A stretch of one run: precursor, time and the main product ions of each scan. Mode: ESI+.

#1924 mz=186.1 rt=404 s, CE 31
73.3 | 2
77.1 | 5
95.1 | 8
97.1 | 5
100.1 | 2
104.1 | 10
107.2 | 3
110.1 | 70
111.1 | 13
114.2 | 2
120.1 | 9
123.1 | 25
125.2 | 5
126.2 | 11
127.1 | 3
129.1 | 2
138.1 | 6
139.2 | 21
140.1 | 11
141.1 | 6
142.3 | 4
143.1 | 17
144.1 | 3
149.2 | 6
150.5 | 6
151.2 | 14
153.0 | 8
154.1 | 11
155.1 | 4
157.1 | 18
158.1 | 10
159.1 | 3
167.1 | 100
168.3 | 67
169.1 | 84
170.0 | 87

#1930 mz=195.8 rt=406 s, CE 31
149.2 | 1
151.1 | 2
153.1 | 1
154.2 | 2
163.9 | 100
168.2 | 1
177.1 | 3
178.0 | 4
179.1 | 1
181.8 | 2

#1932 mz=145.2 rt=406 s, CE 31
85.1 | 51
86.1 | 4
98.3 | 2
99.1 | 26
102.1 | 1
103.1 | 3
127.0 | 100
128.2 | 1

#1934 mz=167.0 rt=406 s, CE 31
81.2 | 2
93.1 | 2
95.1 | 4
96.4 | 2
97.2 | 2
105.1 | 7
106.2 | 2
107.2 | 16
108.2 | 4
109.2 | 4
110.2 | 3
111.2 | 6
119.3 | 2
120.1 | 44
121.1 | 73
122.0 | 3
123.1 | 22
124.2 | 6
125.1 | 12
126.1 | 2
130.1 | 3
131.1 | 4
132.0 | 4
133.0 | 2
134.1 | 13
135.0 | 60
136.0 | 4
138.0 | 23
139.2 | 45
140.2 | 4
147.4 | 3
148.1 | 18
149.1 | 100
150.2 | 10
151.1 | 2
152.9 | 3

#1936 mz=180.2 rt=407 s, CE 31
105.1 | 3
108.1 | 1
109.2 | 1
112.1 | 1
120.2 | 1
121.2 | 2
123.1 | 2
132.1 | 7
133.1 | 78
134.1 | 100
135.1 | 23
136.1 | 1
137.1 | 2
138.2 | 2
139.1 | 2
144.4 | 2
145.2 | 3
147.2 | 2
148.0 | 4
149.1 | 2
150.3 | 3
151.0 | 23
152.1 | 21
153.1 | 3
161.2 | 11
162.1 | 31
163.1 | 90
165.2 | 2

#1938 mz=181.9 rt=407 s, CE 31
121.2 | 1
123.1 | 1
133.2 | 51
134.2 | 100
135.1 | 43
136.2 | 6
139.1 | 2
140.1 | 2
149.0 | 41
150.0 | 4
153.1 | 2
154.1 | 8
161.1 | 2
162.0 | 3
163.1 | 11
164.0 | 11
165.1 | 1

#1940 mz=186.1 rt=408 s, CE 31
71.2 | 1
73.2 | 2
75.1 | 2
77.1 | 4
85.1 | 2
95.0 | 10
97.1 | 2
100.1 | 3
104.1 | 7
110.1 | 62
111.2 | 8
120.1 | 11
121.1 | 2
123.1 | 23
125.2 | 4
126.2 | 5
127.2 | 2
138.1 | 5
139.1 | 19
140.1 | 11
141.1 | 5
143.0 | 17
144.1 | 4
149.2 | 6
150.4 | 6
151.2 | 14
153.1 | 4
154.0 | 6
155.2 | 2
157.1 | 21
158.2 | 6
159.2 | 2
167.1 | 91
168.2 | 55
169.1 | 100
170.1 | 86

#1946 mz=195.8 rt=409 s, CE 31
89.1 | 1
133.2 | 2
149.1 | 3
150.2 | 1
151.1 | 3
152.0 | 1
153.1 | 2
154.1 | 2
163.2 | 11
164.0 | 100
167.1 | 2
168.1 | 2
177.0 | 5
178.0 | 9
179.0 | 3
180.1 | 2
181.0 | 1
181.8 | 2

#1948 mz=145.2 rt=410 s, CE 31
85.1 | 50
86.1 | 3
98.3 | 2
99.1 | 22
102.0 | 1
103.1 | 3
127.0 | 100
128.1 | 1

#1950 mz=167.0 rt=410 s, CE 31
61.2 | 3
70.3 | 2
81.1 | 5
83.2 | 2
93.2 | 3
95.2 | 4
105.2 | 9
106.1 | 3
107.2 | 14
108.1 | 2
109.1 | 4
110.1 | 2
111.1 | 4
120.1 | 57
121.2 | 98
122.2 | 5
123.1 | 18
124.0 | 9
125.1 | 14
126.2 | 4
130.2 | 3
131.1 | 5
132.2 | 4
133.0 | 5
134.0 | 11
135.0 | 44
136.2 | 4
138.0 | 32
139.1 | 45
140.1 | 6
147.3 | 3
148.2 | 28
149.1 | 100
150.1 | 12
152.4 | 2
153.2 | 2

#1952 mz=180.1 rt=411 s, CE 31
105.1 | 4
107.2 | 1
108.2 | 1
109.2 | 2
112.1 | 2
119.2 | 1
120.1 | 2
121.2 | 2
123.1 | 2
124.0 | 1
125.1 | 1
132.3 | 10
133.1 | 81
134.1 | 89
135.1 | 24
136.1 | 2
137.2 | 4
138.1 | 4
139.1 | 2
143.2 | 1
144.1 | 2
145.0 | 6
147.0 | 8
148.1 | 4
149.1 | 1
150.9 | 46
152.1 | 32
153.0 | 4
161.0 | 10
162.1 | 50
163.1 | 100
164.1 | 2
165.1 | 3

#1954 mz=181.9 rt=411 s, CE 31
105.1 | 1
121.2 | 2
123.2 | 2
133.2 | 47
134.2 | 100
135.1 | 41
136.2 | 5
137.1 | 1
138.3 | 1
139.1 | 1
140.2 | 2
149.0 | 17
150.0 | 3
153.1 | 4
154.1 | 9
161.0 | 2
162.0 | 3
163.1 | 10
164.0 | 14
165.0 | 2

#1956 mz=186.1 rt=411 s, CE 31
75.1 | 2
77.1 | 6
95.0 | 10
97.1 | 4
100.1 | 2
104.0 | 11
110.1 | 62
111.1 | 8
114.1 | 2
120.0 | 14
123.2 | 21
125.2 | 4
126.1 | 7
127.1 | 2
138.2 | 3
139.1 | 19
140.2 | 12
141.1 | 4
142.3 | 4
143.1 | 16
144.1 | 2
145.0 | 2
145.9 | 2
149.1 | 6
150.2 | 4
151.1 | 15
152.9 | 5
154.0 | 6
156.6 | 2
157.2 | 14
158.1 | 8
165.9 | 2
167.1 | 79
168.3 | 58
169.1 | 100
170.0 | 90

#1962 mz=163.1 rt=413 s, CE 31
89.1 | 26
91.0 | 1
100.6 | 4
101.2 | 5
103.1 | 2
105.2 | 2
107.1 | 100
116.0 | 2
117.1 | 15
118.0 | 9
119.1 | 8
120.0 | 1
121.1 | 2
127.1 | 3
130.0 | 4
131.1 | 8
131.9 | 45
133.9 | 29
135.0 | 6
136.0 | 1
144.0 | 6
145.0 | 20
146.1 | 8
147.2 | 2
150.0 | 2

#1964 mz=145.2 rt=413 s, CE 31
84.2 | 1
85.1 | 50
86.2 | 3
99.0 | 25
102.0 | 2
103.2 | 2
117.2 | 1
127.0 | 100
128.2 | 1

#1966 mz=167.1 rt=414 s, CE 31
71.1 | 2
79.2 | 2
81.1 | 2
89.1 | 2
93.1 | 2
95.3 | 5
97.0 | 5
99.2 | 2
103.2 | 2
105.1 | 11
107.1 | 18
109.2 | 10
110.5 | 3
111.2 | 2
117.1 | 2
120.1 | 46
121.1 | 81
122.2 | 7
123.1 | 20
124.2 | 8
125.1 | 14
126.2 | 2
130.1 | 4
131.1 | 7
134.1 | 5
135.0 | 15
136.1 | 5
137.1 | 3
138.1 | 28
139.1 | 46
140.1 | 6
148.0 | 18
149.1 | 100
150.2 | 16
151.2 | 3
158.5 | 2

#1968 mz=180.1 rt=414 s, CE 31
105.1 | 5
107.2 | 2
108.1 | 1
112.2 | 2
117.1 | 1
120.1 | 2
121.2 | 2
122.6 | 2
123.2 | 2
132.2 | 10
133.1 | 65
134.2 | 53
135.2 | 14
137.1 | 2
138.1 | 3
143.8 | 2
145.0 | 5
146.2 | 2
147.0 | 10
148.0 | 3
149.1 | 2
150.9 | 50
152.1 | 30
153.1 | 1
161.2 | 17
162.1 | 44
163.1 | 100
165.1 | 3

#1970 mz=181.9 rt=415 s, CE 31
121.2 | 1
123.1 | 2
133.1 | 53
134.1 | 100
135.1 | 42
136.2 | 5
139.2 | 1
140.2 | 2
149.0 | 11
150.1 | 2
153.1 | 3
154.1 | 9
161.0 | 2
161.9 | 4
163.1 | 10
164.0 | 18
165.1 | 2

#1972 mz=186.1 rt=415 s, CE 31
74.2 | 2
77.1 | 7
95.1 | 12
97.1 | 3
100.1 | 2
104.1 | 9
109.1 | 3
110.1 | 63
111.1 | 11
114.2 | 2
115.2 | 3
120.1 | 13
123.1 | 20
125.0 | 8
126.1 | 6
129.1 | 2
138.1 | 8
139.1 | 20
140.1 | 11
141.1 | 5
142.2 | 4
143.1 | 20
144.2 | 6
146.1 | 3
149.2 | 10
150.2 | 4
151.0 | 16
153.1 | 5
154.1 | 3
157.1 | 22
158.2 | 8
159.0 | 2
167.1 | 93
168.3 | 70
169.1 | 96
170.1 | 100

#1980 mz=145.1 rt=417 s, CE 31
85.1 | 56
86.2 | 4
98.1 | 2
99.1 | 25
102.0 | 3
103.2 | 3
116.2 | 1
117.1 | 1
127.0 | 100
128.1 | 1

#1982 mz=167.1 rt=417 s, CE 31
79.3 | 2
81.2 | 2
83.3 | 2
93.1 | 3
95.2 | 4
96.2 | 1
97.2 | 5
98.3 | 2
103.2 | 2
105.1 | 9
107.2 | 18
108.1 | 2
109.1 | 6
110.2 | 2
111.1 | 4
112.2 | 2
120.1 | 43
121.1 | 90
122.1 | 6
123.1 | 21
124.2 | 8
125.2 | 15
126.1 | 6
130.1 | 5
131.1 | 8
132.1 | 2
135.0 | 9
136.1 | 4
137.2 | 1
138.1 | 20
139.1 | 40
140.1 | 10
148.1 | 19
149.1 | 100
150.1 | 19
151.1 | 2

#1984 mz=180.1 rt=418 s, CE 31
105.2 | 3
107.2 | 1
108.2 | 1
112.2 | 2
119.1 | 1
120.2 | 2
121.1 | 2
123.1 | 3
132.2 | 9
133.1 | 76
134.1 | 80
135.1 | 19
136.3 | 1
137.2 | 3
138.1 | 4
144.2 | 2
145.1 | 5
147.1 | 6
148.1 | 2
149.1 | 3
151.0 | 51
152.2 | 29
153.1 | 2
161.1 | 17
162.0 | 46
163.2 | 100
165.1 | 3
180.1 | 2

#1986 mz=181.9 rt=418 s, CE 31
121.3 | 1
123.1 | 1
133.1 | 44
134.1 | 100
135.1 | 38
136.1 | 6
138.2 | 1
139.1 | 1
140.2 | 2
149.0 | 5
153.1 | 4
154.1 | 9
161.0 | 2
162.1 | 4
163.2 | 12
164.0 | 19
165.0 | 2

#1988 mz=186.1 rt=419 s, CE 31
71.2 | 2
74.3 | 2
77.1 | 8
95.1 | 11
97.2 | 2
100.1 | 3
104.1 | 10
107.2 | 2
110.0 | 75
111.2 | 9
115.1 | 3
120.0 | 11
123.1 | 23
125.2 | 5
126.2 | 10
129.1 | 3
138.1 | 4
139.1 | 20
140.1 | 12
141.1 | 6
143.0 | 20
144.1 | 4
146.0 | 4
149.1 | 5
150.0 | 5
151.0 | 17
153.1 | 7
154.2 | 4
155.2 | 3
157.1 | 25
158.1 | 10
159.1 | 3
167.1 | 90
168.2 | 70
169.1 | 100
170.1 | 98

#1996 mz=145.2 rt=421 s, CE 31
85.1 | 60
86.2 | 3
98.4 | 3
99.1 | 22
102.0 | 3
103.1 | 4
117.2 | 1
127.0 | 100
128.1 | 2

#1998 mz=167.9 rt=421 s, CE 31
71.1 | 1
81.1 | 1
83.1 | 2
89.1 | 1
93.2 | 1
95.3 | 2
97.1 | 3
98.1 | 2
104.1 | 1
105.1 | 8
106.1 | 2
107.2 | 8
108.1 | 2
109.1 | 4
110.1 | 2
111.1 | 2
117.1 | 1
121.1 | 41
122.1 | 19
123.1 | 12
124.2 | 4
125.2 | 11
126.2 | 5
130.1 | 2
131.1 | 4
132.1 | 2
135.0 | 4
136.0 | 2
137.0 | 2
138.2 | 3
139.1 | 32
140.2 | 22
141.1 | 2
149.1 | 54
150.0 | 100
151.1 | 20

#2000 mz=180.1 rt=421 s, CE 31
105.1 | 4
108.2 | 1
112.2 | 2
120.2 | 1
121.2 | 2
123.1 | 2
133.0 | 66
134.1 | 74
135.1 | 19
136.2 | 1
137.1 | 3
138.1 | 2
139.1 | 1
144.3 | 2
145.2 | 4
147.0 | 3
148.0 | 1
149.0 | 2
151.0 | 34
152.1 | 23
153.2 | 2
161.1 | 11
162.0 | 45
163.1 | 100
164.1 | 1
165.2 | 3
180.1 | 2

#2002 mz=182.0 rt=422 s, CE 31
121.2 | 1
123.1 | 1
133.2 | 47
134.1 | 100
135.1 | 42
136.1 | 6
139.3 | 1
149.1 | 2
153.1 | 3
154.1 | 7
161.0 | 1
162.0 | 3
163.3 | 13
164.0 | 26
165.1 | 3

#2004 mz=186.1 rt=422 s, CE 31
75.1 | 2
77.0 | 7
95.1 | 10
96.7 | 2
100.0 | 2
104.1 | 10
107.1 | 2
109.5 | 5
110.1 | 52
111.1 | 6
120.0 | 14
123.3 | 17
125.1 | 5
126.2 | 6
129.1 | 1
138.1 | 5
139.1 | 16
140.2 | 9
141.0 | 4
142.3 | 4
143.1 | 15
144.1 | 3
146.1 | 3
149.1 | 5
150.0 | 1
151.1 | 13
153.1 | 6
154.1 | 3
156.5 | 2
157.2 | 16
158.2 | 5
159.1 | 3
167.1 | 71
168.2 | 38
169.1 | 76
170.0 | 100

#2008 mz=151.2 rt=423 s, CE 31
59.1 | 2
89.1 | 3
91.1 | 4
93.1 | 9
95.2 | 3
103.3 | 1
104.1 | 2
105.1 | 5
107.1 | 100
109.1 | 53
122.2 | 5
123.1 | 58
124.1 | 4
130.0 | 1
131.4 | 4
132.0 | 27
133.1 | 38
134.1 | 6

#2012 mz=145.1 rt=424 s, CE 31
85.1 | 61
86.1 | 4
98.2 | 2
99.1 | 22
102.0 | 3
103.2 | 3
127.1 | 100
128.1 | 1

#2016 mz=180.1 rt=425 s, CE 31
105.0 | 3
107.1 | 1
108.1 | 2
112.1 | 1
119.1 | 2
120.2 | 2
121.2 | 2
123.2 | 2
132.2 | 8
133.2 | 66
134.1 | 53
135.2 | 13
136.1 | 2
137.1 | 2
138.2 | 3
144.1 | 1
145.1 | 4
147.0 | 4
148.0 | 2
149.1 | 2
151.0 | 43
152.2 | 23
153.1 | 1
160.3 | 2
161.2 | 16
162.0 | 47
163.1 | 100
165.1 | 4

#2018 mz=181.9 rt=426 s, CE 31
121.2 | 1
123.2 | 2
133.1 | 46
134.1 | 100
135.1 | 41
136.1 | 6
138.1 | 1
139.1 | 2
140.2 | 2
149.0 | 2
153.1 | 4
154.0 | 9
161.1 | 2
162.1 | 4
163.3 | 18
164.0 | 26
165.0 | 2

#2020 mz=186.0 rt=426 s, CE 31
77.2 | 5
95.1 | 11
97.1 | 3
100.1 | 2
104.0 | 11
107.2 | 2
109.3 | 2
110.1 | 60
111.2 | 8
114.1 | 3
115.0 | 3
120.1 | 12
123.1 | 17
125.2 | 5
126.2 | 5
127.1 | 2
138.1 | 5
139.1 | 17
140.1 | 9
141.0 | 4
142.4 | 6
143.1 | 18
144.0 | 3
146.0 | 2
149.1 | 5
150.2 | 3
151.1 | 12
153.1 | 6
154.1 | 2
155.2 | 3
157.1 | 18
158.2 | 5
167.1 | 81
168.2 | 51
169.0 | 70
170.1 | 100

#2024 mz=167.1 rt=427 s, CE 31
79.3 | 2
81.2 | 2
83.3 | 2
93.3 | 1
95.2 | 4
96.4 | 3
97.2 | 4
105.1 | 12
107.1 | 13
108.2 | 2
109.2 | 6
110.2 | 2
111.1 | 4
117.0 | 2
119.1 | 2
120.2 | 54
121.2 | 93
122.1 | 8
123.1 | 21
124.2 | 13
125.1 | 14
126.2 | 3
130.1 | 4
131.2 | 4
132.1 | 1
135.1 | 4
136.0 | 7
137.2 | 1
138.1 | 26
139.2 | 50
140.2 | 10
147.4 | 2
148.1 | 22
149.1 | 100
150.1 | 18
151.2 | 2

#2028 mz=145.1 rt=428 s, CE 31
84.3 | 1
85.1 | 66
86.1 | 4
98.2 | 3
99.1 | 21
102.0 | 3
103.2 | 4
117.1 | 1
127.0 | 100
128.1 | 1

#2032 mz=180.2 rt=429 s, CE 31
95.1 | 1
105.1 | 2
107.3 | 2
108.3 | 2
112.1 | 1
119.1 | 2
120.2 | 2
121.2 | 2
123.1 | 2
132.3 | 8
133.1 | 74
134.2 | 98
135.1 | 22
136.2 | 2
137.1 | 5
138.1 | 2
139.1 | 1
144.4 | 2
145.2 | 3
146.9 | 2
148.1 | 2
149.1 | 2
150.9 | 25
152.1 | 19
153.1 | 4
161.2 | 13
162.0 | 47
163.1 | 100
165.1 | 2
180.0 | 2

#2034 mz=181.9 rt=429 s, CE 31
121.2 | 2
123.1 | 2
133.2 | 49
134.1 | 100
135.1 | 40
136.2 | 6
139.1 | 1
140.2 | 2
149.0 | 1
153.1 | 4
154.1 | 9
161.0 | 2
162.0 | 4
163.2 | 15
164.0 | 32
165.0 | 2

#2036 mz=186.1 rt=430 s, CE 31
73.2 | 2
77.1 | 6
95.1 | 9
97.1 | 4
100.0 | 2
104.1 | 10
109.1 | 2
110.1 | 54
111.2 | 6
114.2 | 2
115.0 | 2
120.1 | 15
123.1 | 15
125.2 | 5
126.2 | 5
129.1 | 1
138.1 | 4
139.2 | 14
140.2 | 8
141.0 | 4
142.2 | 3
143.0 | 15
144.2 | 2
146.1 | 4
149.1 | 7
150.1 | 4
151.1 | 14
153.1 | 4
154.1 | 1
157.1 | 21
158.2 | 7
159.1 | 2
167.1 | 71
168.2 | 45
169.0 | 77
170.1 | 100

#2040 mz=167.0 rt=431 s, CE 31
61.2 | 2
71.0 | 2
81.2 | 1
93.1 | 3
95.2 | 4
96.2 | 2
101.1 | 2
103.1 | 1
105.2 | 9
107.0 | 16
109.0 | 8
110.2 | 2
111.2 | 5
116.1 | 1
120.1 | 53
121.1 | 98
122.1 | 4
123.2 | 22
124.2 | 9
125.2 | 11
126.2 | 1
129.2 | 4
130.2 | 6
131.1 | 6
134.2 | 1
135.1 | 3
136.1 | 3
137.4 | 6
138.1 | 24
139.1 | 39
140.1 | 7
147.0 | 2
148.0 | 26
149.1 | 100
150.1 | 14
151.1 | 2

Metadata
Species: Rattus norvegicus
Instrument: Thermo Q Exactive Orbitrap
Method: positive mode, reversed phase C18-PFP
Material: brain tissue
Sample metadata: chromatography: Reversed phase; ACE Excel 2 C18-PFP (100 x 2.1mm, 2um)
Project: Cocaine administration and withdrawal
